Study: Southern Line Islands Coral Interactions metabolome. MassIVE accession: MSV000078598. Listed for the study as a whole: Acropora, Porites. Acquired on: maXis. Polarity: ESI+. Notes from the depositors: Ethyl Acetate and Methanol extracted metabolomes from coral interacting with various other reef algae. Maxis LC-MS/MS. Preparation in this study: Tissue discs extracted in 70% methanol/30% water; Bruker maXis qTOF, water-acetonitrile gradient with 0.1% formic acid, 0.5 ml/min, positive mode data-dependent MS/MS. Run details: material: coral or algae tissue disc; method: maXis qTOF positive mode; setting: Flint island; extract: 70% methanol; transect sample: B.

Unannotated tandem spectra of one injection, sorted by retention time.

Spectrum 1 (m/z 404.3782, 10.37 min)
VS [> 60 %]: m/z 347.2170; 357.2262; 299.1998; 402.4028; 114.0912; 219.1251; 331.2059; 401.3109; 273.1557; 291.1639; 345.2046; 103.0147; 250.1134; 291.2216; 360.2685; 287.1566; 329.1972; 402.2364; 138.0546; 251.0870; 283.2675; 347.1669

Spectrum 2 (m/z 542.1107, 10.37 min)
VS [> 60 %]: m/z 542.1188
S [25–60 %]: m/z 539.5906; 226.9555
M [5–25 %]: m/z 284.0464; 115.0774; 136.1227; 383.1752; 496.3257; 298.3466; 399.2759; 473.2975; 539.6726; 497.4038; 538.5860; 277.1804; 181.0800; 506.3170; 203.1718; 225.0573; 230.0382; 255.1560; 538.5954

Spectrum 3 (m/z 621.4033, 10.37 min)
VS [> 60 %]: m/z 216.9204; 619.4554; 619.4087; 437.3112
S [25–60 %]: m/z 226.9462; 545.3795; 108.0793; 553.3381; 225.0767; 158.9618; 353.9159; 105.0712; 245.0774; 338.2800; 551.3355; 386.2202; 451.2305; 461.2893; 177.1642; 393.3010; 400.2669; 427.9180

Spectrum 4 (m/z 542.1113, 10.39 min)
VS [> 60 %]: m/z 158.9696; 135.0036; 539.5948; 539.3663; 540.3564; 538.5801; 109.0999; 223.1002; 493.5520
S [25–60 %]: m/z 459.7993; 507.2990; 540.5928; 341.2118; 233.1371; 361.2179; 123.0956; 281.2115; 283.0469; 240.0930; 305.1373; 539.7243; 147.0724

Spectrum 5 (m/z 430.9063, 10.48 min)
VS [> 60 %]: m/z 158.9646
S [25–60 %]: m/z 361.2680
M [5–25 %]: m/z 113.0602; 429.3298; 311.3010; 429.2606; 226.9488; 319.2312; 111.1216; 163.0228; 343.1777; 331.1722; 371.2389; 392.0235; 90.9762; 156.1340; 429.2122; 386.2753; 138.0664; 280.1676; 415.2338; 429.1174

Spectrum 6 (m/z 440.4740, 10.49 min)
VS [> 60 %]: m/z 440.4796
S [25–60 %]: m/z 438.4987; 258.2838
M [5–25 %]: m/z 226.2564; 181.0894; 371.1623; 164.1199; 104.9979; 139.1138; 139.0762; 123.0412; 247.1009; 274.2755; 121.0613; 240.2643; 286.1190; 240.2823; 264.1522; 226.9676; 287.1603; 158.9627; 409.3052

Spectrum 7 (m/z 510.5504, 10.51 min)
VS [> 60 %]: m/z 508.5800
M [5–25 %]: m/z 282.3165; 254.2849; 255.2931; 493.5622; 228.2331; 172.1484; 166.1739; 256.2613; 293.1545; 374.1631; 506.7207
W [≤ 5 %]: m/z 361.3918; 281.2281; 283.3245; 284.2906; 370.3766; 109.0999; 235.1411; 310.7430; 367.1927; 371.1661

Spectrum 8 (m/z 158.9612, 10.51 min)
VS [> 60 %]: m/z 156.0818; 117.0417; 130.0704; 145.0830
S [25–60 %]: m/z 142.0638

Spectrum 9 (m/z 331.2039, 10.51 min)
VS [> 60 %]: m/z 331.2079
M [5–25 %]: m/z 173.0557; 123.1176; 263.1375; 314.1768; 275.1586; 255.1500; 195.1030; 275.8799; 278.2820; 122.0972; 273.1626; 316.2900; 329.1950; 209.1102; 180.0799; 121.9719; 240.2626; 281.9095
W [≤ 5 %]: m/z 315.9574

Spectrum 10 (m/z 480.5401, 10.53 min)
VS [> 60 %]: m/z 254.2842
S [25–60 %]: m/z 464.5040; 291.1542; 436.4832; 141.0645; 337.2161; 109.1070
M [5–25 %]: m/z 123.0426; 478.3243; 172.1171; 291.2289; 111.1174; 228.2380; 256.2610; 267.1173; 177.0797; 226.2548; 230.2483; 233.1858; 437.4840; 221.1173; 259.2871

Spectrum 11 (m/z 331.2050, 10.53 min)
VS [> 60 %]: m/z 331.2072
M [5–25 %]: m/z 267.9279; 250.1138; 203.0587; 237.0832; 321.0833; 242.9294; 193.0872; 245.2928; 273.1627; 276.1644; 329.1923; 329.2592; 103.9543; 244.8161; 283.1441; 218.1072
W [≤ 5 %]: m/z 301.1728

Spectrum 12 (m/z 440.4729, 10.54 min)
VS [> 60 %]: m/z 226.2559; 240.2675; 438.2422; 244.2590
S [25–60 %]: m/z 193.0872; 438.2852; 273.1199; 111.1237; 135.1262; 184.2059; 328.3641; 228.2730; 307.1676; 291.1644; 230.2517; 247.1699; 406.3792; 125.0554; 212.2418; 255.2932; 268.2917; 422.4805

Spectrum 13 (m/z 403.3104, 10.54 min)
VS [> 60 %]: m/z 401.2582; 403.3159; 315.2361
S [25–60 %]: m/z 295.2302; 263.1247; 347.2547; 215.1280; 174.1021; 313.2145; 345.2458; 401.1992; 193.1231; 287.1335; 319.2029; 136.1136; 137.0510; 203.0984; 132.0986; 156.9983; 177.1274; 284.2678; 149.0949

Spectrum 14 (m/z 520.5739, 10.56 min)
VS [> 60 %]: m/z 520.5801
M [5–25 %]: m/z 518.3693; 518.5608; 270.3152; 518.4600; 307.1478; 517.4602; 381.2331; 455.3446; 463.3558; 123.0754; 226.9601; 196.0851; 273.1455; 209.0550; 234.1435; 450.2918; 137.1369; 237.2236; 268.2913; 518.4298; 124.0887

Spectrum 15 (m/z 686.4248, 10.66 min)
VS [> 60 %]: m/z 683.4251; 684.6441; 158.9647; 683.5604; 684.5794; 494.5623; 303.1542; 660.0436
S [25–60 %]: m/z 315.1326; 281.1472; 305.1015; 442.3779; 117.0908; 362.9207; 495.5757; 650.4196; 682.1628; 617.5517; 227.2029; 333.1955; 627.4917; 683.5031

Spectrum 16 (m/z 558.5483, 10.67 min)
VS [> 60 %]: m/z 226.9496; 158.9627; 216.9220; 449.2822
S [25–60 %]: m/z 217.0877; 556.4946; 268.8629; 219.0278; 293.1761; 555.4645; 352.4080; 555.8885; 191.0674; 556.4779; 525.6934; 534.6667; 137.0926; 554.8787; 275.1623; 235.1404; 289.1123; 153.0871

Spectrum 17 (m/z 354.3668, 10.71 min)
VS [> 60 %]: m/z 354.3702
S [25–60 %]: m/z 336.3603; 102.1298; 270.2688
M [5–25 %]: m/z 173.0269; 189.1249; 123.0425; 294.3039; 98.0973; 137.1209; 220.1400; 184.1085; 147.0772; 251.1282; 299.3378; 188.9813; 284.2974; 337.3986; 133.1023; 337.3623; 254.1589; 124.1090

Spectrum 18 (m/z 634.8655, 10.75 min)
VS [> 60 %]: m/z 226.9509; 362.9250
S [25–60 %]: m/z 430.9137
M [5–25 %]: m/z 494.5577; 294.9448; 158.9684; 631.5502; 594.4661; 363.9354; 633.3353; 303.1581; 632.5217; 610.0523; 632.2533; 219.0543; 485.4377; 329.2079; 498.9095; 631.4553; 321.1682; 580.5624; 566.8788

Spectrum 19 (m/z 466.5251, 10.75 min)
VS [> 60 %]: m/z 464.2975
S [25–60 %]: m/z 242.2796; 464.3398; 463.2985; 405.2325; 108.0834; 226.9487; 367.1844; 109.0955; 125.1331; 137.0531; 291.1909; 296.2016; 399.1803; 136.0506; 178.0925; 395.3600
M [5–25 %]: m/z 101.1144; 333.3486; 404.1346; 139.1065; 195.0582

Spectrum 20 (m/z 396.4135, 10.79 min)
VS [> 60 %]: m/z 172.1690
M [5–25 %]: m/z 173.1736; 223.0967; 139.1136; 200.2072; 107.0862; 133.9554; 168.1860; 181.0932; 394.3124; 174.1349; 126.1236; 340.1419; 221.1508; 394.3304; 131.9222; 151.0720; 214.8561; 252.1002; 335.1825; 329.2114; 136.1180

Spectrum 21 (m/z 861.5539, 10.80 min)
VS [> 60 %]: m/z 508.5750; 494.5690
S [25–60 %]: m/z 495.5735; 859.5842; 362.9365; 306.1761; 226.9503; 509.5794; 307.1076; 858.6009; 496.5663
M [5–25 %]: m/z 576.4194; 322.1495; 375.1717; 575.4200; 796.8393; 181.0905; 255.1177; 420.8936; 185.0817; 552.6075; 859.3271

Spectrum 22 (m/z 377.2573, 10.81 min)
VS [> 60 %]: m/z 375.2322
S [25–60 %]: m/z 317.1678; 203.1006; 179.1486; 239.8550; 127.0305; 289.2277; 265.7068; 279.1520
M [5–25 %]: m/z 319.2022; 224.2398; 264.1615; 289.2547; 113.0579; 174.0176; 316.2717; 289.2006; 163.0733; 215.1392; 319.0493; 333.1559; 142.9378

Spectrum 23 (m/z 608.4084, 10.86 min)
VS [> 60 %]: m/z 606.3810; 333.2741
S [25–60 %]: m/z 379.2638; 605.4553; 111.1199; 127.0514; 548.3451; 296.3266; 377.2276; 496.5410; 605.3831; 223.1723; 195.1010; 321.1236; 369.1877; 475.1983; 606.6752; 606.8913; 182.0974; 251.1306; 158.9651; 239.0895

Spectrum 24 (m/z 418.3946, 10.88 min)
VS [> 60 %]: m/z 263.1600; 283.1740
S [25–60 %]: m/z 267.0683; 293.9626; 416.2462; 231.1386; 287.1265; 361.2555; 201.0356; 273.1526; 212.1025; 235.1284; 127.0419; 208.0120; 179.0689; 276.2337; 380.3793; 182.0939; 315.1981; 319.2169; 233.1127; 359.2608

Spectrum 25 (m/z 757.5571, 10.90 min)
VS [> 60 %]: m/z 755.6478; 508.5815; 755.5677
S [25–60 %]: m/z 312.1923; 494.5632; 754.6478; 352.8876; 352.1497; 137.1087; 452.2359; 175.1402; 509.5802; 177.1133; 240.2029; 361.2707; 429.2847; 465.2105; 755.7307; 383.2052; 549.2333; 698.5617; 263.1234

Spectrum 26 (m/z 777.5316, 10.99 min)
VS [> 60 %]: m/z 522.5956; 775.5248; 523.6000; 777.5432
S [25–60 %]: m/z 508.5787; 494.5652
M [5–25 %]: m/z 775.9012; 670.4390; 531.4314; 774.8726; 495.5616; 226.9526; 591.4845; 438.8726; 492.2890; 225.0240; 407.0722; 507.3331; 583.8899; 324.1531; 367.1953; 383.2104

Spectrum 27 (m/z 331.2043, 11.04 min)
VS [> 60 %]: m/z 331.2079
M [5–25 %]: m/z 268.1706; 258.0731; 263.1197; 311.1727; 162.9557; 309.9626; 235.0206; 274.2178; 123.1146; 305.8693; 150.1359; 189.0909; 314.1536; 235.1237; 294.1485; 271.1481; 295.1632; 313.1701; 151.9558; 224.1196; 329.2027

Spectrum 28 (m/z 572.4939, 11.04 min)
VS [> 60 %]: m/z 572.5024
S [25–60 %]: m/z 226.9509; 158.9598
M [5–25 %]: m/z 569.4683; 570.3202; 292.1618; 570.4816; 495.8178; 321.2060; 319.2684; 569.5258; 570.9034; 175.0292; 242.9383; 401.1732; 569.3098; 215.9594; 359.2058; 570.7227; 166.8637; 289.0944; 238.1063

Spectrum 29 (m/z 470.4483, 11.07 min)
VS [> 60 %]: m/z 298.3078; 172.1151; 116.0535; 467.5316; 340.3237; 158.9678
S [25–60 %]: m/z 116.0706; 358.3296; 280.3015; 173.1245; 468.5439; 112.9076; 223.1263; 434.7545; 467.3032; 117.0586; 408.4711; 256.2728; 137.1299; 450.4649; 245.0178; 317.1357

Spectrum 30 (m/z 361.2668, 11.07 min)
VS [> 60 %]: m/z 158.9635
S [25–60 %]: m/z 233.1273; 304.2226; 222.1907; 315.1822; 159.0620; 180.1379; 226.9450; 123.0775; 137.0902; 179.1431; 215.1157; 107.0841; 187.1125; 292.1696; 345.2003; 188.9822; 209.1096; 268.3003; 289.1563; 300.2607; 265.0970

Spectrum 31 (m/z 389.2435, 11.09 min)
VS [> 60 %]: m/z 387.2649; 335.1867
S [25–60 %]: m/z 150.0953; 331.2193; 333.2091; 303.2174; 178.9864; 103.0127; 125.0598; 285.1099; 387.2261; 184.8898; 345.2434; 121.9389; 243.8453; 277.1740; 171.0607; 259.1651; 123.1198; 160.9758; 204.1405; 273.1691

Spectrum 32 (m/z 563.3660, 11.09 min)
VS [> 60 %]: m/z 226.9535; 563.3743
S [25–60 %]: m/z 158.9642; 561.3583
M [5–25 %]: m/z 495.2638; 561.4476; 193.0843; 561.5388; 250.2584; 560.3690; 171.1417; 254.9020; 318.2469; 209.0727; 473.4062; 251.1250; 516.8549; 214.1510; 242.2627; 291.1200; 560.3131; 275.1233

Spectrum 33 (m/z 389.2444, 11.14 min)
VS [> 60 %]: m/z 387.2459
S [25–60 %]: m/z 188.9829; 347.2034
M [5–25 %]: m/z 292.9674; 252.9708; 261.2170; 105.0694; 160.9130; 254.0546; 249.1045; 287.1674; 387.2053; 110.1085; 277.1479; 278.8171; 333.1606; 219.8540; 370.1702; 225.1713; 229.8486; 314.3147; 94.0630

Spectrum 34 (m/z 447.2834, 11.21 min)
VS [> 60 %]: m/z 445.2925; 445.3589; 445.2557
S [25–60 %]: m/z 174.9422; 445.3196; 429.2993; 304.8270; 344.2249; 377.1827; 125.0974; 272.1562; 359.2902; 399.3947; 339.1953; 357.2671; 137.0576; 195.0969; 188.9883; 373.3088; 385.3167; 134.1074; 399.0607

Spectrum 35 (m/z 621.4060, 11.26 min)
VS [> 60 %]: m/z 619.3935
S [25–60 %]: m/z 619.3396; 430.2411; 158.9600; 226.9585; 301.0217; 279.0936; 309.1301; 507.3453; 141.0861; 243.9425; 379.9189; 520.6114; 311.3091; 389.2672; 488.3784; 584.3650; 159.9704; 557.5670; 273.2556; 239.1293; 278.1799

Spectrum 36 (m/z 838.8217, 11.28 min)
VS [> 60 %]: m/z 430.9153
S [25–60 %]: m/z 362.9255; 522.5981; 226.9525; 523.5955
M [5–25 %]: m/z 498.9013; 294.9394; 566.8890; 523.6702; 117.0997; 152.0131; 220.1074; 244.9311; 320.1492; 323.1834; 835.6089; 265.1429; 735.5714; 303.1653; 433.0182; 524.3080; 706.8213

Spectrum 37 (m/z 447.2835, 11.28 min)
VS [> 60 %]: m/z 445.3607; 445.3361
S [25–60 %]: m/z 225.2247; 179.1008; 303.1515; 391.3300; 56.9290; 217.0940; 239.8738; 345.1848; 375.1645; 106.9505; 207.0915; 289.1095; 133.0793; 165.0442; 263.0017; 357.1511; 445.2929; 107.9676; 251.1281; 197.1152

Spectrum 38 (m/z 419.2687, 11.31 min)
VS [> 60 %]: m/z 419.2713; 417.2361; 416.4259
S [25–60 %]: m/z 417.3053; 129.0141; 385.2181; 193.0892; 252.1247; 289.1253; 355.8982; 361.2788; 293.1344; 359.1847; 397.7130; 147.1176; 261.1093
M [5–25 %]: m/z 161.0964; 303.1184; 319.1479; 417.4245; 233.1116; 333.2022

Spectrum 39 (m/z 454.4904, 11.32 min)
VS [> 60 %]: m/z 454.4958
M [5–25 %]: m/z 226.2529; 254.2820; 436.4835; 258.2798; 230.2485; 227.2529; 231.2528; 198.2242
W [≤ 5 %]: m/z 385.1988; 437.4914; 296.3324; 268.3070; 171.2010; 343.2427; 121.9670; 179.1402; 271.2830; 281.8113; 452.3859; 452.5056; 265.1290

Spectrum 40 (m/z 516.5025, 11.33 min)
VS [> 60 %]: m/z 158.9657; 226.9525; 513.4206; 389.2917; 449.2467; 181.1276; 453.3710; 133.1064; 311.1628; 124.1151; 287.0916; 450.5064; 457.3251; 109.0994; 275.2378; 329.2034; 448.2407; 458.3387
S [25–60 %]: m/z 255.2157; 264.1317; 405.2506; 418.1899

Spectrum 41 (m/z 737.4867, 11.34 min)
VS [> 60 %]: m/z 522.6003; 523.5921; 226.9527
S [25–60 %]: m/z 362.9216; 735.4756; 430.9125; 699.4300; 733.4489; 495.5600; 205.1277; 634.8885; 735.4140; 193.0783; 515.4478; 735.5383; 403.2417; 544.3046
M [5–25 %]: m/z 434.2020; 504.8609; 454.4935; 135.0770; 212.0669

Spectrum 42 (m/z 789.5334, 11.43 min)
VS [> 60 %]: m/z 522.5970; 226.9505
S [25–60 %]: m/z 447.9026; 130.1598; 430.9154; 362.9203; 705.2800; 300.9988
M [5–25 %]: m/z 123.0950; 352.9197; 732.4037; 123.0465; 279.0742; 355.2492; 494.5586; 563.4769; 301.1024; 332.2440; 405.1747; 264.1221; 678.5281; 302.1429

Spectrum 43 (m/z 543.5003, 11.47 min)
VS [> 60 %]: m/z 541.3405; 235.1318; 528.4409; 541.4932
S [25–60 %]: m/z 135.0081; 373.3549; 487.3785; 541.3760; 485.3858; 541.4208; 291.9288; 165.1031; 331.1831; 477.3596; 333.1964; 441.4795; 158.9627; 200.9570; 276.1278; 281.2114; 431.0574; 497.9282

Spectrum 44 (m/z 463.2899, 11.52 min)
VS [> 60 %]: m/z 461.2856; 461.3777
S [25–60 %]: m/z 460.3405; 461.3689; 207.1422; 332.2750; 111.0064; 321.2407; 229.0981; 375.2965; 209.1221; 252.1233; 366.2062; 106.9487; 309.1492; 328.9636; 158.9648; 208.1015; 361.2676; 407.2309; 403.2522; 125.1090

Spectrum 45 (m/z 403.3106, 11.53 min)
VS [> 60 %]: m/z 401.2010
S [25–60 %]: m/z 401.2799; 271.1143; 401.3091; 267.0397; 284.1199; 231.1149; 214.0263; 331.2104; 231.0635; 359.1145; 189.1199; 137.0932; 177.1250; 193.0847; 371.1860; 273.1960; 346.2234; 386.3388; 233.1132; 335.1948; 111.0798

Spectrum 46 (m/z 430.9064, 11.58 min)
VS [> 60 %]: m/z 158.9650
S [25–60 %]: m/z 226.9499
M [5–25 %]: m/z 429.3154; 429.2684; 123.0449; 261.1302; 361.2787; 212.0101; 333.1424; 361.2333; 247.0918; 428.3309; 373.2093; 161.0544; 227.9605; 169.9515; 193.0845; 256.1687; 363.2486; 139.0318; 121.0987; 235.1291

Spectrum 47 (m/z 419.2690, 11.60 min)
VS [> 60 %]: m/z 419.2654
S [25–60 %]: m/z 235.1348; 217.0530; 172.0751; 289.1671; 362.2510; 417.2902; 149.1069; 277.1706; 347.2603; 360.2801; 248.1814; 349.1873; 363.2139; 417.3575; 345.2677; 275.1959; 355.2579; 215.0315; 375.2108; 417.1502; 164.1479

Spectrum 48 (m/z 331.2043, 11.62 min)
VS [> 60 %]: m/z 331.2092
M [5–25 %]: m/z 123.1153; 153.0898; 184.1111; 257.1407; 135.0497; 216.1771; 173.8472; 252.7646; 240.0865; 227.1254; 329.1937; 329.1324; 136.9647; 264.1585
W [≤ 5 %]: m/z 251.9267

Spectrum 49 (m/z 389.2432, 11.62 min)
VS [> 60 %]: m/z 387.2880; 387.2062; 387.2389; 166.0891
S [25–60 %]: m/z 317.2214; 167.9926; 331.1866; 238.0831; 245.0775; 163.1091; 165.0902; 249.1512; 287.1500; 261.1715; 319.1279; 387.4456; 121.1029; 240.1698; 116.0725; 203.1038; 373.2009; 333.2782

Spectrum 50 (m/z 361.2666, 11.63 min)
VS [> 60 %]: m/z 158.9616
S [25–60 %]: m/z 190.9824; 361.2679; 359.1809; 204.0352; 178.9837; 303.1826
M [5–25 %]: m/z 315.1545; 301.1690; 148.0055; 165.0825; 133.0701; 261.1039; 317.1718; 105.0325; 261.1425; 180.9836; 259.1682; 123.0844; 177.1298; 226.9515; 275.1628

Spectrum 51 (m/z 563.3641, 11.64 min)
VS [> 60 %]: m/z 226.9516
S [25–60 %]: m/z 158.9653; 561.3246
M [5–25 %]: m/z 561.3926; 130.1565; 123.0435; 501.3979; 256.2678; 263.1662; 561.3824; 137.1370; 90.9787; 509.3220; 303.1928; 234.9241; 451.2685; 266.1808; 309.1656; 560.5270; 270.9594; 108.0482; 151.1553

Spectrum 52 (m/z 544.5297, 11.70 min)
VS [> 60 %]: m/z 542.3043; 485.3957; 249.1091; 133.0672; 380.1328; 177.1157; 541.4687; 221.0611; 125.0168; 273.1577; 481.3486; 133.9756; 500.2376; 515.4108; 333.1692; 135.0768; 216.9258; 409.2063; 457.3987
S [25–60 %]: m/z 273.2597; 458.3465; 205.0875

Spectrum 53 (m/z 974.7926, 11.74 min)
VS [> 60 %]: m/z 522.5981; 430.9135; 226.9523
S [25–60 %]: m/z 566.8880; 523.5963; 309.1248; 702.8816; 634.8705; 971.6948
M [5–25 %]: m/z 567.8933; 303.8899; 447.9175; 158.9618; 445.3685; 311.1665; 351.1131; 216.9326; 310.1288; 387.2104; 269.1049; 284.9012; 454.4922

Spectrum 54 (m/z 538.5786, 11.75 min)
VS [> 60 %]: m/z 536.5816
S [25–60 %]: m/z 284.2969; 482.5221; 256.2608; 251.1185; 493.5551; 505.3097; 351.1691; 420.2777; 520.5798; 536.6805; 256.2950; 327.1852; 137.0578; 251.0869; 254.2824; 347.1858; 216.1096; 181.0799; 257.2650; 286.3078; 515.1149

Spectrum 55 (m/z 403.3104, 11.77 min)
VS [> 60 %]: m/z 403.3125
S [25–60 %]: m/z 313.2137; 195.9235; 292.1629; 331.1897; 277.1039; 298.3084; 201.1284; 205.1623; 133.0240; 141.0783; 401.2068; 335.0840; 342.3773; 123.0842; 217.0849; 263.1240; 333.3157; 339.1844; 207.0998; 271.0836; 285.1227

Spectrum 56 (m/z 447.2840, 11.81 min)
VS [> 60 %]: m/z 445.3685; 445.2744; 445.3318
S [25–60 %]: m/z 226.9476; 137.1092; 377.2169; 387.2518; 445.2210; 409.9458; 320.2064; 122.0972; 188.9903; 128.9514; 166.0661; 163.1118; 177.0902; 223.0674; 293.1749; 297.1174; 203.0926; 373.3011; 381.1796

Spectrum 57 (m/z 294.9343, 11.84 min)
VS [> 60 %]: m/z 158.9658
S [25–60 %]: m/z 207.0979; 126.1040; 60.0756; 226.9516; 160.1364; 273.1105; 246.0951; 293.1381; 162.1349; 293.1006; 237.1100; 275.1735; 90.9726; 164.0821
M [5–25 %]: m/z 232.1722; 121.0619; 132.0896; 278.1683; 210.1163; 235.1330; 161.1379

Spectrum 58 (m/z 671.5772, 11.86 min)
VS [> 60 %]: m/z 226.9561; 669.5656; 669.5849
S [25–60 %]: m/z 358.2813; 193.1676; 438.9789; 474.1826; 641.4186; 139.0697; 191.0490; 368.1551; 613.5449; 375.3373; 631.4216; 123.0427; 305.1725; 359.2163; 235.1537; 375.2695; 403.3161; 259.9096; 277.1480

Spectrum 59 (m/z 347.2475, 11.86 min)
VS [> 60 %]: m/z 345.1945; 107.0537; 291.2279; 207.1293; 291.1600; 134.0342; 144.0853; 345.1493
S [25–60 %]: m/z 232.1418; 164.9212; 287.1401; 211.1388; 135.1102; 212.2363; 278.1364; 191.1040; 276.1450; 289.1813; 177.0879; 265.1986; 108.0817; 175.0727

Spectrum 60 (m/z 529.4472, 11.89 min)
VS [> 60 %]: m/z 526.6086; 527.4406
S [25–60 %]: m/z 123.0952; 158.9630; 226.9529; 527.2868; 527.3655; 242.9350; 521.8945; 393.2610; 207.1456; 322.1318; 175.1458; 261.0782; 349.2021; 417.3874; 205.0910; 133.0975; 221.1151; 441.3249
M [5–25 %]: m/z 496.3340; 259.9053
